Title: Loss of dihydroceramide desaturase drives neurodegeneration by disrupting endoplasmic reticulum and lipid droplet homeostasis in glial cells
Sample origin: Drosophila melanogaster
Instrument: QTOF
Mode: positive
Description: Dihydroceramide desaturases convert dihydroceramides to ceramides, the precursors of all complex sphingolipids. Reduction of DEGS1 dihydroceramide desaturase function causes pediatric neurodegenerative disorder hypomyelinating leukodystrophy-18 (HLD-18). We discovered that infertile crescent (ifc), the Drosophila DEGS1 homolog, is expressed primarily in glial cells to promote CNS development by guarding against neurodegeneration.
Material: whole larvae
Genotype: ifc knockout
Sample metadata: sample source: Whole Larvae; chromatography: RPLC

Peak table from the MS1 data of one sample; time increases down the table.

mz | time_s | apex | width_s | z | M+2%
431.348 | 239 | 8.2e3 | 5 | 1 | -
411.358 | 239 | 6.3e3 | 6 | 1 | 10
578.184 | 239 | 2.0e3 | 5 | - | -
754.146 | 239 | 1.9e3 | 6 | - | -
59.060 | 239 | 1.5e3 | 5 | - | -
753.466 | 239 | 1.5e3 | 3 | 1 | -
279.160 | 240 | 8.3e3 | 7 | 1 | -
556.202 | 240 | 2.5e3 | 5 | 1 | -
205.086 | 240 | 1.8e3 | 7 | - | -
361.223 | 240 | 1.5e3 | 6 | - | -
418.334 | 240 | 1.4e3 | 6 | - | -
484.324 | 240 | 1.4e3 | 6 | - | -
301.142 | 240 | 2.1e3 | 8 | 1 | -
383.204 | 240 | 2.0e3 | 8 | - | -
462.343 | 241 | 1.7e3 | 6 | 1 | -
537.339 | 241 | 1.5e3 | 5 | - | -
515.358 | 241 | 1.8e3 | 5 | 1 | -
484.385 | 242 | 3.8e3 | 5 | 1 | -
474.259 | 242 | 2.4e3 | 6 | - | -
311.258 | 242 | 1.7e3 | 5 | - | -
553.314 | 242 | 1.6e3 | 5 | - | -
650.221 | 242 | 1.4e3 | 7 | - | -
399.251 | 242 | 1.4e3 | 6 | - | -
123.090 | 243 | 2.2e3 | 62 | - | -
792.783 | 244 | 1.4e3 | 90 | - | -
566.847 | 245 | 1.5e3 | 22 | - | -
652.426 | 245 | 2.5e3 | 6 | - | -
440.359 | 246 | 3.0e3 | 6 | 1 | -
471.333 | 246 | 2.4e3 | 6 | 1 | -
509.288 | 246 | 1.6e3 | 5 | 1 | -
146.980 | 246 | 1.4e3 | 5 | - | -
786.771 | 246 | 1.4e3 | 38 | - | -
493.314 | 246 | 2.7e3 | 5 | - | -
370.260 | 247 | 3.4e3 | 7 | 1 | -
770.803 | 248 | 1.8e3 | 93 | - | -
396.332 | 250 | 3.2e3 | 6 | 1 | -
427.307 | 250 | 4.3e3 | 6 | 1 | -
449.287 | 251 | 5.2e3 | 5 | 1 | 8
465.261 | 251 | 2.6e3 | 6 | 1 | -
502.318 | 251 | 1.5e3 | 7 | 2 | -
